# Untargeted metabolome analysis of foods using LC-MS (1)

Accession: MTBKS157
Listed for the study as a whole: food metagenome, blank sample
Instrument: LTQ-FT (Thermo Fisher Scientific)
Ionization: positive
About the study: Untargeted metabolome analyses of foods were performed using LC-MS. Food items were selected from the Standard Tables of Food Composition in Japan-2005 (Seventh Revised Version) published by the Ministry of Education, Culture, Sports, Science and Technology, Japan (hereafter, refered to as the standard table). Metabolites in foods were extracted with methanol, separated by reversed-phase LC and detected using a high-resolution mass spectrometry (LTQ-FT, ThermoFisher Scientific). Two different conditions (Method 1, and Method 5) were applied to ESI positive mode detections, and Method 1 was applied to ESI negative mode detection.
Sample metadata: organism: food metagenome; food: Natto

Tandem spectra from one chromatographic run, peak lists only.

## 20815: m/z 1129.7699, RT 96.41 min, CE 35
MZ = 542.096; 715.171; 982.525; 1066.941; 1012.969; 1015.743
Abund = 100; 59; 38; 31; 17; 12

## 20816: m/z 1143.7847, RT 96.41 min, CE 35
MZ = 1029.572; 849.670; 993.487; 1089.460; 941.655; 1011.622; 1100.480; 999.886; 932.226; 506.475
Abund = 100; 86; 85; 66; 65; 55; 38; 37; 22; 22

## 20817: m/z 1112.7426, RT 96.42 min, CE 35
MZ = 781.636; 741.349; 541.116; 725.662; 904.462; 1094.778; 745.416; 528.386; 987.538; 963.486
Abund = 100; 99; 88; 81; 68; 64; 59; 58; 51; 49

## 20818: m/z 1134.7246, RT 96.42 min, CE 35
MZ = 818.531; 779.568; 1116.897; 1062.848; 463.331; 746.621; 391.425; 950.612; 707.490
Abund = 100; 62; 14; 14; 11; 11; 4; 3; 3

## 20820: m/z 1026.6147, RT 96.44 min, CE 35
MZ = 703.404; 1008.553; 895.426; 685.287; 913.448; 798.353; 572.316; 459.220; 667.240; 568.360
Abund = 100; 49; 23; 19; 18; 8; 8; 8; 8; 8

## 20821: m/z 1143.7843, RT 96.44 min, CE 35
MZ = 545.583; 999.115; 919.096; 1025.172; 1068.717; 1107.292; 719.952; 818.106; 1055.777; 837.579
Abund = 100; 60; 59; 46; 41; 38; 35; 34; 30; 21

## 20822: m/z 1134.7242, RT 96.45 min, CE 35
MZ = 818.561; 779.556; 1116.793; 463.310; 1062.815; 746.694; 707.448; 391.411; 950.673
Abund = 100; 58; 14; 12; 11; 11; 4; 3; 2

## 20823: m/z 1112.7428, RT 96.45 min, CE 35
MZ = 1048.877; 914.608; 707.413; 1094.684; 1093.715; 981.588; 1046.728; 821.868; 999.792; 722.548
Abund = 100; 99; 78; 75; 71; 71; 66; 32; 31; 30

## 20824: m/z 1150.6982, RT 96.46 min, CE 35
MZ = 834.485; 795.640; 1132.768; 966.575; 1078.762; 762.694; 479.457; 723.439; 650.292; 736.376
Abund = 100; 49; 22; 12; 8; 8; 7; 3; 3; 3

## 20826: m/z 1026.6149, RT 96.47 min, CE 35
MZ = 703.476; 1008.510; 895.398; 685.280; 913.519; 867.494; 1007.830; 459.255; 798.399; 568.377
Abund = 100; 48; 24; 19; 13; 11; 10; 10; 9; 9

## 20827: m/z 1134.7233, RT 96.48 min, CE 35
MZ = 818.559; 779.643; 1116.800; 1062.706; 463.409; 746.703; 950.599; 391.466; 707.666
Abund = 100; 62; 14; 13; 13; 9; 4; 3; 3

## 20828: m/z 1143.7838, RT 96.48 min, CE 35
MZ = 1126.088; 1090.887; 1029.099; 975.804; 829.938; 1094.528; 1041.237; 1095.988
Abund = 100; 65; 59; 45; 39; 38; 37; 23

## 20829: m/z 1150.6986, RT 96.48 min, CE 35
MZ = 834.536; 795.617; 1132.759; 1078.743; 479.238; 762.716; 966.668
Abund = 100; 64; 25; 22; 8; 5; 2

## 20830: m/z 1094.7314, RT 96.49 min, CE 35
MZ = 1077.698; 1078.752; 583.327; 682.279; 681.266; 470.191; 683.459; 667.153; 582.426; 911.545
Abund = 100; 90; 57; 51; 45; 37; 37; 28; 28; 27

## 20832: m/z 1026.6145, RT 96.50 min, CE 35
MZ = 703.499; 1008.418; 572.357; 895.601; 568.530; 459.091; 685.276; 867.662; 913.346; 998.634
Abund = 100; 83; 17; 16; 13; 12; 11; 10; 8; 8

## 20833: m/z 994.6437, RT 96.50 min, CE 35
MZ = 686.424; 977.592; 685.389; 978.598; 864.384; 687.432; 882.635; 836.434; 672.567; 668.397
Abund = 100; 53; 45; 41; 31; 25; 18; 16; 12; 11

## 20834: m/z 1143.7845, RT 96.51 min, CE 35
MZ = 1054.542; 936.317; 946.016; 1129.185; 1012.622; 401.809
Abund = 100; 84; 76; 53; 40; 36

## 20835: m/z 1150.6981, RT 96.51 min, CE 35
MZ = 834.512; 795.589; 1132.752; 1078.728; 479.351; 762.528; 966.736; 723.434
Abund = 100; 52; 15; 11; 7; 5; 5; 2

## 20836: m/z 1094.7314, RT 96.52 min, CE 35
MZ = 1077.669; 1078.793; 682.381; 583.280; 582.291; 681.339; 910.645; 469.148; 441.216; 470.226
Abund = 100; 47; 45; 44; 37; 30; 27; 23; 21; 20

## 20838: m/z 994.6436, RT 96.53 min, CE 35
MZ = 685.414; 976.562; 881.548; 863.462; 554.346; 441.206; 653.432; 667.395; 835.486; 536.204
Abund = 100; 52; 18; 18; 16; 12; 12; 12; 10; 9

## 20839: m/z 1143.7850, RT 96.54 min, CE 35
MZ = 676.500; 982.116; 830.714; 909.008; 662.528; 1099.799; 777.418
Abund = 100; 96; 87; 29; 27; 26; 23

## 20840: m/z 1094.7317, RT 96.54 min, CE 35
MZ = 1077.727; 1078.736; 682.364; 583.317; 582.284; 910.536; 469.171; 740.519; 470.123; 681.422
Abund = 100; 58; 50; 48; 41; 26; 25; 22; 20; 20

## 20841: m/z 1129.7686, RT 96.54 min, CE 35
MZ = 391.360; 913.742; 762.879; 1015.425; 853.702; 402.969; 755.592; 561.315; 729.525; 491.458
Abund = 100; 91; 65; 59; 59; 56; 55; 50; 46; 40

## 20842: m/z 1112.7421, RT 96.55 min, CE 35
MZ = 1095.930; 713.871; 1047.925; 1051.960; 571.956; 918.622; 575.351; 708.639; 1055.366; 1050.937
Abund = 100; 61; 59; 39; 36; 27; 26; 20; 17; 15

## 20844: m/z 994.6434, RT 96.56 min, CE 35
MZ = 685.469; 976.611; 863.457; 881.549; 554.375; 441.306; 835.406; 667.385; 653.472; 536.302
Abund = 100; 51; 23; 17; 17; 14; 12; 11; 9; 9

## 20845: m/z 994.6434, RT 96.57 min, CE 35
MZ = 685.427; 976.533; 881.477; 554.320; 863.460; 835.444; 667.443; 686.436; 441.230; 653.363
Abund = 100; 49; 18; 17; 16; 12; 10; 9; 9; 9

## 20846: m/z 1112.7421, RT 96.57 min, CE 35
MZ = 913.896; 1013.612; 976.228; 1109.860; 1067.207; 940.426; 684.528; 878.509; 954.647
Abund = 100; 92; 49; 38; 33; 27; 20; 15; 13

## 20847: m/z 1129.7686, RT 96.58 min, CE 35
MZ = 1113.741; 777.637; 834.435; 1096.165; 875.670; 998.148; 339.388; 931.860; 888.367; 1011.001
Abund = 100; 51; 47; 40; 37; 35; 31; 23; 21; 20

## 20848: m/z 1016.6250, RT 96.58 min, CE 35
MZ = 772.503; 707.566; 903.799; 463.297; 700.643; 594.495; 944.707; 988.781; 998.777; 481.343
Abund = 100; 61; 45; 23; 17; 16; 14; 14; 11; 6

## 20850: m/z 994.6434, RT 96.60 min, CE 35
MZ = 685.438; 976.571; 863.464; 881.444; 554.268; 667.434; 441.221; 835.407; 536.307; 653.304
Abund = 100; 52; 22; 18; 17; 12; 12; 11; 10; 9

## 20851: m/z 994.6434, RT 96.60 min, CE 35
MZ = 685.432; 976.568; 863.511; 881.515; 554.351; 441.269; 835.429; 667.448; 653.491; 686.519
Abund = 100; 50; 15; 14; 14; 11; 11; 10; 9; 8

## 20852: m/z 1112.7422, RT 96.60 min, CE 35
MZ = 896.516; 306.741; 914.959; 835.331; 874.430; 879.831
Abund = 100; 46; 38; 34; 22; 21

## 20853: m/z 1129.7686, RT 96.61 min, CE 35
MZ = 888.686; 1096.171; 1031.828; 1067.523; 818.626; 674.057
Abund = 100; 83; 56; 55; 39; 33

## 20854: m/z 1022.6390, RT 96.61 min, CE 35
MZ = 671.393; 677.334; 578.281; 1004.276; 923.589; 596.058; 875.659; 891.892; 905.469; 679.418
Abund = 100; 51; 43; 35; 25; 25; 21; 19; 17; 16

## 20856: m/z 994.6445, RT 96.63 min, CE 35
MZ = 685.459; 976.536; 881.470; 554.326; 863.482; 667.417; 441.272; 835.433; 653.340; 686.437
Abund = 100; 46; 17; 17; 16; 12; 11; 11; 10; 8

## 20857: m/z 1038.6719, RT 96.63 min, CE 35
MZ = 810.505; 697.289; 679.311; 584.382; 1020.579; 923.618; 683.437; 471.208; 566.374; 342.227
Abund = 100; 63; 21; 21; 14; 13; 10; 10; 7; 7

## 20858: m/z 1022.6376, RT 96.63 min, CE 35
MZ = 677.408; 578.223; 1004.495; 905.225; 695.196; 596.476; 441.492; 671.512; 465.260; 923.609
Abund = 100; 94; 54; 53; 49; 47; 39; 35; 34; 32

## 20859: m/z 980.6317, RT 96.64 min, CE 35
MZ = 671.490; 962.568; 653.494; 657.466; 821.513; 849.480; 441.155; 881.344; 540.376; 536.310
Abund = 100; 63; 22; 22; 19; 17; 13; 13; 9; 9

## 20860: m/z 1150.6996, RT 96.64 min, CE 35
MZ = 834.558; 795.572; 835.536; 796.663; 1132.760; 1078.699; 1079.742; 479.348; 1133.791; 762.601
Abund = 100; 50; 38; 18; 14; 8; 7; 6; 6; 4

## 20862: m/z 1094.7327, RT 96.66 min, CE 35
MZ = 1076.689; 681.351; 582.387; 909.609; 469.223; 441.293; 739.570; 667.404; 778.544; 1022.704
Abund = 100; 58; 51; 42; 28; 24; 23; 14; 14; 14

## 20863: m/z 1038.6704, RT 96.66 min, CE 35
MZ = 810.504; 697.421; 923.626; 584.233; 679.363; 792.430; 1020.839; 471.195; 566.253; 586.493
Abund = 100; 68; 54; 48; 28; 21; 21; 20; 17; 15

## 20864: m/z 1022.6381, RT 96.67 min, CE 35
MZ = 671.528; 677.222; 1004.775; 578.237; 685.428; 891.380; 699.448; 923.475; 695.177; 465.247
Abund = 100; 70; 61; 43; 22; 22; 20; 18; 18; 16

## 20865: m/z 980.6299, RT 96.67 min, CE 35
MZ = 671.446; 962.555; 653.399; 849.513; 554.337; 441.142; 657.526; 881.505; 821.288; 752.527
Abund = 100; 58; 23; 18; 17; 15; 15; 14; 13; 12

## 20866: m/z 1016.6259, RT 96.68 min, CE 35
MZ = 772.542; 707.506; 903.614; 944.741; 463.389; 594.515; 988.702; 700.583; 998.692; 391.453
Abund = 100; 79; 40; 22; 20; 17; 13; 13; 12; 6

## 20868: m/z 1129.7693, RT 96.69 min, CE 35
MZ = 631.472; 537.026; 1110.946; 1031.921; 982.575; 921.277; 897.727
Abund = 100; 92; 82; 68; 65; 55; 55

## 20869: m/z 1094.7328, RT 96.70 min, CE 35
MZ = 1076.603; 582.334; 681.345; 909.513; 469.175; 441.376; 739.458; 663.317; 778.337; 685.406
Abund = 100; 70; 62; 41; 33; 30; 30; 25; 18; 16

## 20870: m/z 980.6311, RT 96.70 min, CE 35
MZ = 671.406; 962.565; 881.634; 657.549; 653.531; 821.449; 849.561; 554.311; 441.271; 635.315
Abund = 100; 50; 21; 15; 15; 15; 14; 14; 14; 9

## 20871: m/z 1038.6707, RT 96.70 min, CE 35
MZ = 810.596; 697.343; 584.181; 923.513; 1020.726; 566.143; 679.485; 471.158; 586.325; 538.128
Abund = 100; 62; 34; 29; 23; 20; 17; 13; 10; 9

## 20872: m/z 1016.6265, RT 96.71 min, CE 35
MZ = 772.537; 707.530; 903.611; 463.344; 700.640; 944.670; 594.457; 998.729; 988.742; 391.371
Abund = 100; 85; 50; 30; 30; 24; 19; 19; 17; 9

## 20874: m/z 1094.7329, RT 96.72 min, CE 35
MZ = 1076.775; 582.296; 681.482; 469.164; 739.521; 441.388; 909.581; 356.221; 564.296; 667.476
Abund = 100; 57; 56; 30; 26; 23; 22; 18; 18; 17

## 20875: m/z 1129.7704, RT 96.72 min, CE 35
MZ = 478.356; 438.732; 851.749; 1117.438; 341.900; 1050.432; 1111.418
Abund = 100; 96; 67; 29; 23; 19; 17

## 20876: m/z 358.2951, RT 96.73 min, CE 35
MZ = 340.225; 119.987; 312.290; 341.243; 226.991; 322.297
Abund = 100; 47; 8; 2; 2; 2

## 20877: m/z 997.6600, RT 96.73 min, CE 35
MZ = 687.442; 978.588; 686.492; 685.577; 883.580; 865.517; 555.419; 837.470; 979.557; 556.432
Abund = 100; 95; 83; 31; 28; 25; 17; 17; 15; 13

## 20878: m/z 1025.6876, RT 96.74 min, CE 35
MZ = 1007.611; 966.451; 673.459; 648.313; 687.975; 763.693; 781.703; 674.549; 584.504; 737.372
Abund = 100; 6; 5; 4; 4; 3; 3; 3; 3; 3

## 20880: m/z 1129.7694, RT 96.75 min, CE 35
MZ = 645.143; 983.902; 1042.006; 904.576; 1111.859; 1010.537; 765.512; 526.163; 937.080; 331.398
Abund = 100; 51; 40; 28; 24; 23; 20; 18; 15; 13

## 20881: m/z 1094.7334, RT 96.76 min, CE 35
MZ = 1076.696; 1077.752; 582.278; 681.370; 739.446; 909.566; 469.167; 441.263; 682.441; 583.293
Abund = 100; 94; 88; 83; 45; 43; 42; 42; 34; 34

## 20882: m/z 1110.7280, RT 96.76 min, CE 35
MZ = 1046.683; 940.668; 553.295; 1067.117; 947.651; 650.089; 596.285; 554.309; 904.895; 1057.172
Abund = 100; 29; 22; 19; 17; 15; 15; 14; 14; 13

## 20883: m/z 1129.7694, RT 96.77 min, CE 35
MZ = 1080.092; 1112.802; 832.690; 547.344; 905.548; 622.845; 890.684; 706.122; 914.379; 1093.459
Abund = 100; 93; 82; 67; 64; 62; 49; 40; 37; 31

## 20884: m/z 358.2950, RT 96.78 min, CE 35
MZ = 340.306; 119.914; 312.195; 322.385; 227.234; 221.041
Abund = 100; 49; 8; 7; 3; 2

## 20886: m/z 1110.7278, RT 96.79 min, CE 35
MZ = 1046.711; 1092.699; 1048.490; 1044.940; 1010.237; 865.566; 866.558; 563.623; 951.399; 696.721
Abund = 100; 35; 23; 16; 11; 9; 9; 7; 7; 6

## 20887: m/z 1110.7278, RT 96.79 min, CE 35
MZ = 1047.065; 681.384; 1045.504; 1067.816; 766.291; 533.703; 1065.734; 540.430
Abund = 100; 99; 84; 56; 35; 30; 21; 16

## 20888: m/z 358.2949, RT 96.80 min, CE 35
MZ = 340.324; 119.933; 312.245; 322.320; 227.115
Abund = 100; 56; 9; 5; 3

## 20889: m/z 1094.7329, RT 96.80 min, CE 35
MZ = 1077.679; 1076.749; 681.514; 469.281; 582.380; 739.567; 778.556; 682.437; 583.417; 667.821
Abund = 100; 70; 65; 55; 49; 36; 33; 30; 27; 22

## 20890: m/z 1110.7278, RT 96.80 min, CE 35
MZ = 1094.360; 822.197; 758.036; 886.806; 981.901; 988.793; 797.605; 1095.084; 574.761; 471.472
Abund = 100; 80; 69; 64; 51; 43; 37; 31; 26; 22

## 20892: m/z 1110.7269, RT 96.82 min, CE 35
MZ = 1046.694; 382.223; 1092.893; 1044.976; 866.271; 947.810; 697.551; 650.654; 681.258; 979.349
Abund = 100; 41; 34; 31; 25; 25; 18; 16; 16; 14

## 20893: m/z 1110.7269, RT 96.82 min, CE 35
MZ = 1047.579; 756.471; 1093.547; 992.539; 1045.785; 446.944; 681.618; 1034.512; 1065.695; 570.585
Abund = 100; 61; 57; 56; 50; 37; 37; 33; 29; 25

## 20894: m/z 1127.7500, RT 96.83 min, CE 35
MZ = 957.004; 513.306; 1091.724; 1081.899; 1109.865; 824.745; 391.417; 615.314; 919.818; 583.365
Abund = 100; 93; 78; 66; 56; 48; 47; 34; 31; 31

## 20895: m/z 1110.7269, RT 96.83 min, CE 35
MZ = 1094.694; 997.671; 911.546; 1021.164; 776.489; 912.592; 1014.937; 998.656; 1077.056; 586.448
Abund = 100; 94; 55; 31; 29; 29; 24; 24; 20; 11

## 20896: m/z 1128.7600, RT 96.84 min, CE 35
MZ = 1085.020; 1082.572; 383.930; 479.654; 703.641; 1088.683; 1001.692; 983.312; 477.204; 920.682
Abund = 100; 93; 90; 82; 72; 70; 58; 54; 46; 36

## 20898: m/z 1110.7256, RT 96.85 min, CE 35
MZ = 681.467; 1046.858; 1093.441; 1047.808; 755.615; 696.650; 1076.744; 796.428; 564.664; 1011.633
Abund = 100; 94; 89; 54; 52; 47; 40; 29; 25; 19

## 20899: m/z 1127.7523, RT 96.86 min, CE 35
MZ = 1109.478; 1108.604; 696.720; 695.245; 357.414; 651.965; 715.790; 709.766; 828.653; 482.871
Abund = 100; 53; 45; 27; 17; 16; 14; 13; 13; 11

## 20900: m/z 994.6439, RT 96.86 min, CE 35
MZ = 686.437; 978.566; 685.505; 687.474; 977.560; 864.546; 882.279; 836.304; 555.288; 837.314
Abund = 100; 62; 51; 50; 43; 26; 25; 24; 22; 16

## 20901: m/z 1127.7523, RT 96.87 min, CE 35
MZ = 1100.892; 715.396; 1109.990; 612.694; 766.410; 1074.356; 596.188; 930.539; 343.719; 997.363
Abund = 100; 83; 66; 54; 40; 38; 35; 27; 25; 25

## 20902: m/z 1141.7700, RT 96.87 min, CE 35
MZ = 1124.103; 1123.222; 839.905; 947.906; 983.234; 1122.556; 953.515; 694.850; 404.390; 1105.018
Abund = 100; 88; 87; 68; 68; 63; 61; 45; 45; 35

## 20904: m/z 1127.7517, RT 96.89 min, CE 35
MZ = 781.423; 695.394; 1108.730; 718.676; 1107.543; 759.247; 1063.788; 455.273; 996.822; 619.524
Abund = 100; 55; 46; 45; 37; 37; 28; 24; 23; 16

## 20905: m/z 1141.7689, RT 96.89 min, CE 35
MZ = 913.421; 929.468; 483.447; 965.611; 945.564; 1089.917; 381.714; 970.586; 1082.789; 682.681
Abund = 100; 81; 61; 48; 43; 40; 31; 29; 23; 20

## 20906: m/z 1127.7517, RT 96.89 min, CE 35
MZ = 1082.430; 1028.811; 561.917; 759.422; 535.156; 652.252; 670.174; 1075.098; 806.558; 1056.971
Abund = 100; 74; 73; 59; 53; 52; 47; 44; 38; 36

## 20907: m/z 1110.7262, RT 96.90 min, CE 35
MZ = 1046.457; 1094.766; 682.333; 910.384; 932.306; 701.647; 829.622; 1052.921; 885.621; 656.347
Abund = 100; 65; 45; 40; 37; 36; 34; 33; 31; 30

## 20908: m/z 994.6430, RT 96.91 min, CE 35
MZ = 686.444; 977.565; 685.472; 864.365; 882.521; 672.469; 836.490; 555.295; 671.482; 554.309
Abund = 100; 94; 57; 32; 25; 23; 17; 15; 13; 12

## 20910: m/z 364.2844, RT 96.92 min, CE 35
MZ = 346.319; 263.232; 245.265; 280.341; 161.133; 318.265; 175.164
Abund = 100; 45; 31; 6; 4; 3; 2

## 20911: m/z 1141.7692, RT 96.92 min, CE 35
MZ = 1049.270; 538.660; 1105.790; 411.462; 698.504; 1123.875; 599.156; 1011.652; 1114.346; 1024.564
Abund = 100; 73; 38; 31; 29; 29; 26; 26; 24; 23

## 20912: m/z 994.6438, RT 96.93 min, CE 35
MZ = 686.467; 977.604; 685.406; 978.588; 864.481; 687.500; 672.408; 882.626; 555.305; 654.357
Abund = 100; 69; 47; 44; 29; 29; 25; 25; 18; 15

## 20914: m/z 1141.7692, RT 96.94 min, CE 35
MZ = 1108.845; 1124.130; 994.111; 1106.532; 533.400; 1124.897; 1085.667; 392.340; 926.099; 1002.618
Abund = 100; 95; 92; 74; 73; 68; 67; 48; 43; 39

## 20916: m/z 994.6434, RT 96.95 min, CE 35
MZ = 685.490; 976.533; 671.510; 863.481; 881.507; 653.177; 554.355; 835.391; 441.297; 667.437
Abund = 100; 52; 38; 32; 20; 16; 15; 13; 13; 12

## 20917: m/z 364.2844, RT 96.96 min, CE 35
MZ = 346.316; 263.220; 245.274; 280.238; 318.366
Abund = 100; 43; 26; 6; 4

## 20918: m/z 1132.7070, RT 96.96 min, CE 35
MZ = 818.543; 777.612; 746.693; 463.432; 1114.860; 391.348; 730.614; 948.629; 462.763; 800.654
Abund = 100; 61; 12; 12; 4; 3; 3; 2; 2; 2

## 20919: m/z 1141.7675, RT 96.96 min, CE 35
MZ = 1064.349; 1106.414; 1125.864; 1045.876; 1062.063; 887.808; 959.392; 1125.012
Abund = 100; 70; 59; 41; 38; 36; 34; 16

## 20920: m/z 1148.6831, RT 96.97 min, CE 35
MZ = 834.503; 793.624; 762.594; 479.310; 1130.598; 964.599; 736.608
Abund = 100; 47; 6; 5; 5; 4; 2

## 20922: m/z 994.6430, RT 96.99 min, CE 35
MZ = 685.426; 976.644; 671.486; 881.414; 863.459; 653.438; 835.470; 554.286; 441.193; 536.203
Abund = 100; 79; 46; 24; 21; 19; 15; 15; 11; 8

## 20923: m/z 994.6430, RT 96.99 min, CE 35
MZ = 685.458; 686.445; 977.559; 671.489; 976.532; 441.438; 653.406; 672.555; 864.461; 836.401
Abund = 100; 53; 49; 36; 33; 20; 19; 16; 15; 14

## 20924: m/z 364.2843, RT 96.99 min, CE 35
MZ = 346.392; 263.291; 245.292; 280.247; 318.375; 179.072; 212.138; 165.049
Abund = 100; 47; 33; 8; 6; 3; 3; 2

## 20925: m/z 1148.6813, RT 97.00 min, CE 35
MZ = 834.436; 793.593; 479.329; 762.612; 1130.798; 964.673
Abund = 100; 48; 7; 6; 5; 3

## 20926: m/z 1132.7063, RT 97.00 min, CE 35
MZ = 818.555; 777.573; 463.418; 746.571; 391.412; 1114.824; 720.777; 675.504; 948.587
Abund = 100; 66; 18; 14; 6; 4; 3; 3; 2

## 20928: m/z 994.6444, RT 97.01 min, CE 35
MZ = 685.523; 976.484; 671.509; 863.484; 653.437; 881.485; 554.234; 835.447; 536.276; 766.432
Abund = 100; 81; 55; 34; 24; 23; 17; 15; 13; 12

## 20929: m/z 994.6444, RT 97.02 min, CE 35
MZ = 685.414; 976.606; 671.429; 686.516; 977.600; 881.462; 672.372; 863.440; 554.401; 835.472
Abund = 100; 71; 57; 45; 41; 30; 26; 26; 21; 20

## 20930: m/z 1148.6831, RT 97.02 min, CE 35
MZ = 834.499; 793.529; 762.582; 1130.501; 479.339; 964.634
Abund = 100; 40; 8; 7; 5; 3

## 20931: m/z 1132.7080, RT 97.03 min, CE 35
MZ = 818.527; 777.570; 463.277; 746.663; 1114.786; 391.406; 948.606; 720.535; 1062.538
Abund = 100; 71; 12; 11; 7; 4; 4; 2; 2

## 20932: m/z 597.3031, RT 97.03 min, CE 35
MZ = 579.406; 337.400; 578.522; 483.214; 580.336; 561.329; 465.189; 581.877; 523.285; 354.155
Abund = 100; 65; 61; 30; 22; 17; 15; 14; 14; 14

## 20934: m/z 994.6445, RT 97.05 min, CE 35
MZ = 685.419; 671.399; 976.614; 977.645; 686.563; 881.337; 554.249; 863.427; 672.543; 653.347
Abund = 100; 71; 68; 45; 34; 27; 25; 25; 22; 22

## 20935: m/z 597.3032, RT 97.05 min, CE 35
MZ = 579.248; 337.351; 545.934; 561.225; 286.163; 494.542; 370.434; 551.975; 221.256; 367.189
Abund = 100; 20; 17; 13; 8; 6; 6; 6; 6; 5

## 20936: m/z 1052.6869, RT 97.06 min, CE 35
MZ = 1034.670; 701.460; 683.509; 923.541; 596.348; 810.571; 483.231; 838.623; 570.513; 711.436
Abund = 100; 66; 30; 19; 17; 16; 16; 14; 13; 13

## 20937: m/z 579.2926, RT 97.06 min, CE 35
MZ = 561.435; 560.833; 337.375; 335.371; 419.278; 557.369; 479.052; 542.747; 317.090; 411.458
Abund = 100; 37; 37; 7; 4; 4; 3; 3; 3; 3

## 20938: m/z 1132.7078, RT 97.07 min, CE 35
MZ = 818.580; 819.606; 777.576; 463.367; 778.609; 747.552; 730.669; 746.559; 948.657; 949.836
Abund = 100; 69; 59; 21; 20; 12; 8; 7; 4; 3

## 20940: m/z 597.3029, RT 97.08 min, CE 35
MZ = 579.056; 337.189; 565.318; 561.485; 539.388; 358.336; 532.244; 528.390; 198.897; 323.205
Abund = 100; 65; 17; 15; 14; 12; 11; 9; 9; 8

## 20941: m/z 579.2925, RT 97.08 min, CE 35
MZ = 561.390; 337.343; 560.702; 317.162; 335.149; 542.409; 397.146; 245.245; 279.263; 254.920
Abund = 100; 32; 32; 12; 11; 3; 2; 2; 2; 2

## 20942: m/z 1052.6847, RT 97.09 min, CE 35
MZ = 701.417; 1034.598; 683.462; 810.422; 838.562; 570.246; 552.322; 923.633; 596.509; 893.568
Abund = 100; 92; 30; 25; 21; 19; 19; 17; 16; 16

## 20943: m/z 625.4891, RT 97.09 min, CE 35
MZ = 454.327; 426.327; 484.486; 398.234; 483.424; 607.264; 440.308
Abund = 100; 41; 6; 5; 4; 4; 3

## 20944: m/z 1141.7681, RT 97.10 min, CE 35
MZ = 757.718; 890.750; 1054.175; 912.330; 1124.670; 735.361; 648.178
Abund = 100; 57; 46; 40; 37; 31; 23

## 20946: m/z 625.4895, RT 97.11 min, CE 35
MZ = 454.236; 426.341; 484.371; 398.412; 440.321; 607.550
Abund = 100; 41; 5; 3; 2; 2

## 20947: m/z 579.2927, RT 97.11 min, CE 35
MZ = 561.356; 337.328; 317.120; 560.391; 335.166; 397.299; 466.541; 307.264; 417.329; 346.369
Abund = 100; 54; 19; 14; 8; 4; 4; 4; 3; 3

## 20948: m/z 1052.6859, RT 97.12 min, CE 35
MZ = 1034.705; 701.448; 792.457; 683.441; 596.384; 826.504; 711.452; 1034.015; 939.552; 810.542
Abund = 100; 89; 21; 20; 20; 19; 18; 16; 16; 16

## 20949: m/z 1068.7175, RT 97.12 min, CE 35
MZ = 1050.584; 950.668; 717.464; 824.360; 596.455; 996.764; 714.711; 1005.059; 853.572; 610.221
Abund = 100; 54; 40; 40; 33; 31; 31; 26; 26; 23

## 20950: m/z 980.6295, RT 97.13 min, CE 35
MZ = 643.385; 962.558; 671.493; 849.515; 821.539; 441.318; 752.597; 625.557; 681.354; 653.478
Abund = 100; 73; 29; 22; 21; 12; 11; 10; 9; 9

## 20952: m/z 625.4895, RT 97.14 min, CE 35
MZ = 454.297; 426.244; 484.536; 398.276
Abund = 100; 53; 6; 4

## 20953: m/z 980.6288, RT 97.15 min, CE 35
MZ = 643.452; 962.588; 849.378; 671.564; 554.304; 952.669; 653.497; 821.461; 752.570; 540.429
Abund = 100; 56; 26; 24; 15; 15; 13; 11; 10; 8

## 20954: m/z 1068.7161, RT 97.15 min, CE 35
MZ = 1050.691; 840.773; 394.946; 796.804; 822.375; 1033.751; 441.274; 1032.950; 685.744; 866.725
Abund = 100; 22; 22; 22; 20; 19; 18; 16; 16; 15

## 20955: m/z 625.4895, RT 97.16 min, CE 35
MZ = 454.241; 455.274; 426.220; 427.306; 399.356; 440.252; 608.453; 484.543; 398.402; 485.402
Abund = 100; 79; 56; 28; 6; 6; 4; 4; 4; 3

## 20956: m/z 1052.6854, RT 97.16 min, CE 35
MZ = 1035.663; 702.554; 701.856; 684.638; 570.407; 596.202; 923.855; 698.298; 811.635; 725.621
Abund = 100; 70; 64; 45; 41; 37; 33; 27; 26; 23
